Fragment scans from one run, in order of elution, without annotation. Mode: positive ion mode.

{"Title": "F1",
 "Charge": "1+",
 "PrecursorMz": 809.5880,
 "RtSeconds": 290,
 "msms": [[184.072,999],[185.076,155],[809.586,390]]}

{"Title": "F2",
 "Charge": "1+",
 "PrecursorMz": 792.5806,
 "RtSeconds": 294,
 "msms": [[184.072,999],[609.485,84],[733.486,114],[792.578,422]]}

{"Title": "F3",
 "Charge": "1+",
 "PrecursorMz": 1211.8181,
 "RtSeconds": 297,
 "msms": [[259.169,999],[260.170,170],[1007.584,48],[1008.590,108],[1063.654,65],[1064.657,73],[1120.728,61]]}

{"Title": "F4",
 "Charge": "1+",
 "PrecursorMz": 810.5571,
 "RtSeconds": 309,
 "msms": [[120.965,49],[184.072,999],[185.073,178],[207.997,865],[603.533,119],[625.520,103],[723.494,74],[810.546,516]]}

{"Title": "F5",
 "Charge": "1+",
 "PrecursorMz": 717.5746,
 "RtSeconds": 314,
 "msms": [[184.074,335],[575.504,116],[576.506,999]]}

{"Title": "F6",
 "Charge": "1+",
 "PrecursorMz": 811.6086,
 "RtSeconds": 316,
 "msms": [[184.073,999],[185.074,206],[811.602,364]]}

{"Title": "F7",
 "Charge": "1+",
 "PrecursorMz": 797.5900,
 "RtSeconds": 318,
 "msms": [[86.095,48],[184.073,999],[185.075,112],[797.585,242]]}

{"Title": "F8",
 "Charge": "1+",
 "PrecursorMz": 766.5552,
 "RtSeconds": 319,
 "msms": [[44.050,62],[93.065,46],[135.113,51],[184.072,820],[339.285,197],[625.520,999],[626.515,78],[666.459,42]]}

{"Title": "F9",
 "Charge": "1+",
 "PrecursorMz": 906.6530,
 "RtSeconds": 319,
 "msms": [[264.264,93],[534.521,96],[546.523,342],[564.535,999],[565.539,46],[888.644,387]]}

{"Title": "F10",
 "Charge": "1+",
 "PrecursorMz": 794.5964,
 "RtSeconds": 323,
 "msms": [[184.073,999],[611.500,62],[735.490,120],[794.590,626]]}

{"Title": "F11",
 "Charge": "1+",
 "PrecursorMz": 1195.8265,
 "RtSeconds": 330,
 "msms": [[260.172,17],[563.228,70],[564.236,15],[619.294,63],[675.357,56],[676.348,13],[729.292,102],[730.304,20],[731.415,95],[732.423,25],[785.356,62],[786.355,47],[787.487,21],[841.411,75],[842.417,44],[843.551,28],[897.477,67],[898.478,42],[899.597,16],[953.544,23],[954.554,28],[1195.827,999]]}

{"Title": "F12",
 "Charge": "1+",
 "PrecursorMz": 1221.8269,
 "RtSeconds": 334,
 "msms": [[45.045,999],[80.063,165],[147.833,197],[176.944,172],[207.768,317],[261.300,161],[277.889,154],[290.953,162],[316.190,165],[782.564,552],[783.602,149],[783.655,165],[784.564,308],[820.235,152],[835.954,152],[840.533,156],[862.028,166],[900.570,164],[963.970,149],[999.859,169],[1051.732,162],[1175.667,222]]}

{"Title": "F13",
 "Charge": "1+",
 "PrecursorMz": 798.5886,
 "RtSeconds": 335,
 "msms": [[162.958,51],[184.072,999],[739.461,205]]}

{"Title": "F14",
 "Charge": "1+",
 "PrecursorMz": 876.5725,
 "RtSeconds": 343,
 "msms": [[603.535,212],[749.509,100],[808.581,999],[809.594,52],[876.582,53]]}

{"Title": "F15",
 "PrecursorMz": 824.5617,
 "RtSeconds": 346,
 "msms": [[86.095,136],[96.885,49],[162.956,150],[183.172,34],[184.068,160],[185.065,65],[194.998,54],[244.165,32],[245.279,39],[309.880,36],[421.467,33],[509.139,72],[535.032,37],[546.856,32],[641.477,57],[685.796,32],[701.532,38],[702.883,33],[765.474,563],[765.648,37],[766.131,34],[824.557,999]]}

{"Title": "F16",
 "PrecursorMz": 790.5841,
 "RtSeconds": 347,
 "msms": [[164.008,278],[184.072,999],[185.075,340],[186.078,232],[187.077,73],[605.550,148],[649.516,269],[747.494,251]]}

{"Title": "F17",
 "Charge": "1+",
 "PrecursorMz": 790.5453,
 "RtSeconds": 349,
 "msms": [[120.966,70],[146.001,21],[164.008,358],[184.072,247],[185.076,110],[186.080,65],[187.076,33],[605.551,96],[627.522,35],[649.517,510],[667.540,28],[747.489,257],[790.540,999]]}

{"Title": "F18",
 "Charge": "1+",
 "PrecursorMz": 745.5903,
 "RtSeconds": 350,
 "msms": [[69.072,44],[184.073,865],[265.258,47],[603.531,288],[604.535,999],[605.554,46]]}

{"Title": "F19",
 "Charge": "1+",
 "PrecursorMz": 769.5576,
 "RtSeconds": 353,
 "msms": [[341.303,136],[627.542,230],[628.540,999]]}

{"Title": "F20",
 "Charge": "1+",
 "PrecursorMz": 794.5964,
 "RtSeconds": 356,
 "msms": [[184.071,999],[653.546,284],[794.603,387]]}

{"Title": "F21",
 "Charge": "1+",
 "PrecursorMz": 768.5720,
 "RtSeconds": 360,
 "msms": [[57.041,28],[57.073,33],[86.092,38],[91.049,25],[106.085,104],[107.092,33],[146.981,67],[164.008,108],[184.071,263],[186.077,38],[247.235,24],[341.296,42],[563.539,87],[564.517,28],[627.537,464],[627.653,26],[709.513,577],[709.737,25],[725.489,78],[726.516,25],[768.580,999]]}

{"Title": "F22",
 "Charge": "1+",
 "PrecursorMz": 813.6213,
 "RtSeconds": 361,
 "msms": [[86.095,53],[184.072,999],[185.074,105],[813.624,290]]}

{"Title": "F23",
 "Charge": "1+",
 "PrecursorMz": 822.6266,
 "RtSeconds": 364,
 "msms": [[184.071,999],[184.141,50],[639.532,112],[763.526,233]]}

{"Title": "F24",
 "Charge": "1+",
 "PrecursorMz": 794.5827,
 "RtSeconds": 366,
 "msms": [[86.096,71],[120.965,58],[184.071,66],[464.301,44],[611.539,60],[653.551,999],[653.670,74],[654.554,77],[735.535,372]]}

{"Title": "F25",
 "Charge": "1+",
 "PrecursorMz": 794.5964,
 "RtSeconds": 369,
 "msms": [[86.095,55],[86.113,23],[109.097,23],[164.006,33],[184.072,34],[485.897,24],[561.494,24],[589.542,37],[611.541,78],[611.606,33],[613.419,18],[653.547,356],[735.536,442],[735.706,20],[736.539,31],[737.261,20],[751.503,21],[794.602,999]]}

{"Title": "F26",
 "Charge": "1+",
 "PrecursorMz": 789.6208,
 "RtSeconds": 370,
 "msms": [[184.073,999],[185.074,106],[789.618,401]]}

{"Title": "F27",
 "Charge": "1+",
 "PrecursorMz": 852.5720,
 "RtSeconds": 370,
 "msms": [[146.983,64],[725.510,107],[777.408,103],[784.580,999],[785.603,73]]}

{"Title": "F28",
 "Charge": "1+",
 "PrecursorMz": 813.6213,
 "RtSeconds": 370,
 "msms": [[86.096,59],[184.073,999],[185.077,106],[813.621,388]]}

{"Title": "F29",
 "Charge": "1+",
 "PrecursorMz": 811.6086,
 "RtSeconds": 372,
 "msms": [[86.096,63],[146.980,175],[184.073,767],[605.557,36],[627.530,89],[628.536,109],[751.523,110],[752.526,250],[811.602,999]]}

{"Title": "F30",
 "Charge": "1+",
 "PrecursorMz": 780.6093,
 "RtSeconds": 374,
 "msms": [[57.069,41],[71.088,70],[85.099,85],[164.007,47],[184.072,999],[639.569,771],[780.621,306]]}

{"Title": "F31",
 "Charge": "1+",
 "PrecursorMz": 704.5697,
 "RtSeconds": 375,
 "msms": [[57.069,118],[71.088,71],[85.106,66],[127.144,48],[184.074,768],[312.261,72],[563.541,999]]}

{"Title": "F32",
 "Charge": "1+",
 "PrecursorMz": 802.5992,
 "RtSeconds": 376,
 "msms": [[71.090,22],[86.098,42],[146.978,34],[164.011,20],[184.074,28],[307.083,23],[472.682,25],[639.571,32],[743.530,470],[744.549,29],[745.385,21],[759.529,140],[760.554,19],[802.603,999]]}

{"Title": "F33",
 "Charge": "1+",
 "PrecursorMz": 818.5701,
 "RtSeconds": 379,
 "msms": [[120.966,40],[164.005,303],[184.072,71],[185.082,52],[188.047,24],[189.096,24],[352.281,45],[380.287,30],[605.577,24],[633.569,201],[634.569,57],[655.544,27],[677.540,364],[678.520,31],[759.524,103],[759.602,43],[760.591,38],[775.527,227],[801.793,41],[802.604,25],[808.657,27],[818.562,999]]}

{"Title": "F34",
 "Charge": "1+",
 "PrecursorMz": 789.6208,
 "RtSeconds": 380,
 "msms": [[184.072,999],[185.076,121],[789.621,368]]}

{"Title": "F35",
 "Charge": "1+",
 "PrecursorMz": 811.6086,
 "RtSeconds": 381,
 "msms": [[86.094,59],[146.980,112],[184.073,999],[628.543,83],[751.527,54],[752.515,290],[811.600,758]]}

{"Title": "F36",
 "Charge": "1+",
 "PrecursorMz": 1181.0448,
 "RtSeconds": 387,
 "msms": [[588.532,999],[589.534,102],[615.497,437]]}

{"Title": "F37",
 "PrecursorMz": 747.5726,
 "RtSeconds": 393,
 "msms": [[95.088,144],[97.098,126],[98.104,61],[104.113,172],[127.145,78],[161.064,47],[184.074,999],[184.142,60],[185.082,60],[193.209,66],[268.267,107],[335.318,54],[372.087,56],[372.331,53],[546.428,81],[605.555,315],[606.551,989],[606.710,79],[606.794,41],[607.548,110]]}

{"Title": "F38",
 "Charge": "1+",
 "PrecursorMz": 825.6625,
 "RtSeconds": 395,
 "msms": [[86.097,54],[184.073,999],[185.074,76],[766.546,65]]}

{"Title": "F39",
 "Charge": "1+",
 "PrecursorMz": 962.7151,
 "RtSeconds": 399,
 "msms": [[79.056,74],[264.269,79],[590.585,116],[602.587,422],[604.601,68],[620.601,999],[621.600,109],[782.656,46],[944.706,769],[945.719,52]]}

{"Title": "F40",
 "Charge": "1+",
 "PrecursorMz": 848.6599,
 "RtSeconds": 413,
 "msms": [[66.094,13],[159.916,14],[170.070,16],[265.254,16],[276.713,14],[364.225,14],[401.217,16],[415.152,22],[484.317,19],[499.019,21],[610.716,23],[686.679,28],[744.490,14],[761.663,13],[780.560,29],[780.611,22],[789.560,55],[790.627,101],[792.630,21],[839.495,14],[840.183,14],[848.659,999]]}

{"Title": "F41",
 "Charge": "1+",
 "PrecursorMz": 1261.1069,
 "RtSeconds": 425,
 "msms": [[394.715,56],[477.735,66],[616.563,659],[616.669,54],[617.562,139],[667.530,999],[668.516,65],[838.139,45],[1124.726,58]]}

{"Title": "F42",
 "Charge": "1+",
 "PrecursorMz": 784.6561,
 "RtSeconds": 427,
 "msms": [[60.045,179],[64.982,80],[83.082,64],[121.095,68],[184.072,999],[247.236,60],[264.275,249],[264.319,53],[337.265,46],[392.318,40],[467.331,50],[522.440,42],[574.580,140],[586.562,98],[586.609,83],[588.617,43],[604.611,349],[643.614,147],[703.481,81],[742.880,123],[766.656,228],[784.664,730]]}

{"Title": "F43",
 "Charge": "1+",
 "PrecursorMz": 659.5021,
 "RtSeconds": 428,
 "msms": [[67.980,166],[120.063,170],[193.177,177],[205.989,166],[265.297,361],[283.278,202],[291.054,162],[293.322,210],[341.827,218],[357.344,539],[357.386,166],[419.368,234],[425.284,160],[549.991,197],[595.300,166],[610.001,188],[618.549,259],[645.244,168],[659.507,999]]}

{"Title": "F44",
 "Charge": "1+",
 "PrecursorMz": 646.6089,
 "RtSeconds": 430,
 "msms": [[60.047,59],[107.079,55],[252.271,58],[262.254,346],[264.269,999],[265.275,60],[282.283,132],[416.373,45],[610.609,50],[628.597,299]]}

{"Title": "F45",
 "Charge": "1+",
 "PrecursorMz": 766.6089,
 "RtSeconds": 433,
 "msms": [[44.047,166],[83.084,73],[97.099,166],[97.121,51],[126.141,46],[147.114,123],[203.175,71],[207.121,88],[289.918,41],[330.281,47],[625.588,999],[625.768,48],[626.213,42],[626.581,67],[718.772,54]]}

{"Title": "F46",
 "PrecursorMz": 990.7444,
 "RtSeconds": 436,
 "msms": [[264.278,71],[630.613,292],[648.626,999],[648.783,43],[648.856,51],[648.925,48],[649.638,67],[653.240,45],[810.702,81],[972.727,473],[973.748,46]]}

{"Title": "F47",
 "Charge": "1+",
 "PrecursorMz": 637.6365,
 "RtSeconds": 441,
 "msms": [[44.050,252],[45.048,199],[59.059,97],[224.749,50],[226.952,150],[260.113,88],[306.697,103],[309.321,459],[310.305,559],[310.688,70],[327.339,737],[368.895,49],[436.344,56],[476.040,50],[517.580,59],[575.570,133],[593.597,999],[593.687,121],[594.594,89],[596.072,57],[596.380,47],[607.381,88]]}

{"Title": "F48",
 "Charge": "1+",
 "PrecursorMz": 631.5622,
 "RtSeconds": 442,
 "msms": [[66.899,31],[69.066,137],[143.060,31],[208.951,27],[259.939,70],[266.278,65],[269.179,29],[311.053,27],[317.726,31],[320.223,27],[326.145,37],[329.181,44],[374.673,53],[379.010,31],[420.879,42],[422.494,31],[438.102,29],[481.077,39],[519.993,27],[522.487,37],[537.660,28],[631.560,999]]}

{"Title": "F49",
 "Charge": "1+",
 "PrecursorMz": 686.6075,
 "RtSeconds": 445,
 "msms": [[183.141,68],[270.301,15],[285.225,16],[295.837,18],[306.061,15],[375.230,19],[395.947,22],[422.467,37],[443.239,20],[484.005,15],[495.293,21],[516.162,47],[528.967,19],[539.568,20],[584.440,31],[588.653,15],[647.604,47],[686.602,999]]}

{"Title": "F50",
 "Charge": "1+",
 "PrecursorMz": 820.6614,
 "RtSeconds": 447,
 "msms": [[122.833,55],[161.937,39],[185.089,39],[186.081,191],[187.055,49],[276.026,66],[276.055,42],[280.707,40],[317.233,40],[319.324,48],[370.794,81],[385.171,97],[393.846,52],[412.861,49],[453.784,44],[487.883,45],[583.480,46],[622.561,75],[712.960,42],[738.547,39],[764.321,75],[820.662,999]]}

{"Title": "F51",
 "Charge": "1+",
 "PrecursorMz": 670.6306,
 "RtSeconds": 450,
 "msms": [[198.766,80],[213.072,171],[213.803,79],[249.071,85],[264.273,91],[265.244,91],[282.269,338],[300.294,340],[318.293,104],[330.904,122],[356.314,79],[380.910,77],[424.663,218],[442.366,154],[451.768,79],[494.806,91],[507.741,109],[531.889,158],[634.609,320],[652.635,999],[652.844,97],[654.888,196]]}

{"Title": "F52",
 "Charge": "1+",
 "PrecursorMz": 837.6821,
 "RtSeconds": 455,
 "msms": [[76.038,58],[86.099,255],[104.105,65],[149.141,32],[226.949,75],[229.148,80],[285.039,75],[299.176,46],[355.060,96],[356.070,74],[405.966,73],[431.097,51],[535.304,31],[654.631,192],[654.720,32],[657.606,81],[735.270,31],[778.615,578],[778.741,105],[780.061,50],[835.901,35],[837.676,999]]}

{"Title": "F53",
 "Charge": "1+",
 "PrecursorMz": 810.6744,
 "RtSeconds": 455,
 "msms": [[85.101,66],[104.104,58],[164.164,113],[184.073,369],[247.229,279],[252.269,98],[264.265,504],[544.161,83],[602.378,72],[602.628,69],[618.614,92],[630.624,999],[630.752,75],[631.655,69],[632.659,63],[648.614,217],[669.617,115],[669.673,104],[670.613,73],[692.878,184],[786.131,211],[810.676,843]]}

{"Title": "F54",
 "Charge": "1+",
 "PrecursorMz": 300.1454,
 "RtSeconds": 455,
 "msms": [[45.030,96],[58.062,124],[59.058,739],[67.049,143],[101.119,71],[106.064,999],[141.957,71],[147.987,71],[163.181,79],[165.049,90],[167.813,81],[171.192,112],[197.920,160],[236.082,167],[236.850,81],[270.110,110],[291.240,90]]}

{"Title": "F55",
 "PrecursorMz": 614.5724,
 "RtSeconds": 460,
 "msms": [[57.071,286],[71.086,244],[81.072,88],[95.082,183],[109.096,56],[216.926,57],[226.975,42],[239.240,42],[313.272,999],[341.303,515],[341.670,62],[579.529,700],[580.521,55],[597.398,43]]}

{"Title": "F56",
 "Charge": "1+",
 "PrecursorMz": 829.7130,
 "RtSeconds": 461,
 "msms": [[184.072,999],[630.611,53],[648.622,49],[649.638,102],[798.868,42],[829.713,189]]}

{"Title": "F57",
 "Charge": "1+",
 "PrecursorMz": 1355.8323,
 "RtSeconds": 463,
 "msms": [[54.914,281],[84.971,191],[169.954,198],[226.949,606],[241.113,293],[247.036,345],[259.707,157],[288.882,181],[289.987,148],[407.352,174],[670.585,189],[709.382,999],[709.449,205],[783.147,188],[798.472,229],[857.450,149],[1044.707,219],[1109.184,190],[1123.157,695],[1126.355,287],[1180.136,151],[1185.147,151]]}

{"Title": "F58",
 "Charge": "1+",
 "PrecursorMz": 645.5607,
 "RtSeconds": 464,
 "msms": [[57.067,589],[57.089,377],[64.061,381],[108.917,301],[123.913,276],[162.108,479],[181.134,646],[223.270,273],[264.266,654],[273.189,273],[291.105,999],[313.271,339],[332.650,363],[339.296,463],[347.166,321],[385.238,347],[385.444,331],[441.298,358],[447.025,314],[591.410,316],[601.526,393],[640.289,864]]}

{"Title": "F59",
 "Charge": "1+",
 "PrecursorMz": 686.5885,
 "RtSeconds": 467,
 "msms": [[97.037,120],[122.912,119],[281.116,162],[288.917,467],[296.861,187],[311.327,168],[394.951,127],[427.040,140],[454.079,112],[480.022,149],[488.528,162],[508.532,122],[540.042,148],[631.620,181],[640.628,142],[645.566,168],[658.723,119],[666.204,119],[668.632,450],[668.771,119],[685.039,239],[686.594,999]]}

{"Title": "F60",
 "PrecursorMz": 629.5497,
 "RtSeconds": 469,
 "msms": [[99.050,18],[128.102,122],[135.911,18],[199.885,18],[205.767,17],[249.171,19],[254.788,23],[264.267,120],[264.321,21],[283.171,18],[290.134,18],[297.340,18],[349.240,17],[368.448,29],[373.684,18],[511.295,27],[536.749,19],[556.204,22],[597.811,18],[622.373,17],[627.482,23],[629.546,999]]}

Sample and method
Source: Canis lupus familiaris
Material: duodenum contents (pooled)
Method: LC-QTOF CSH column, positive mode, MS/MS
Data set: Metabolomics Workbench ST000328 - GNPS - Primary metabolites at different points along dog gastrointestinal tract (CSH chromatography)
Tags: Metabolomics Workbench, ST000328, Metabolomics
Repository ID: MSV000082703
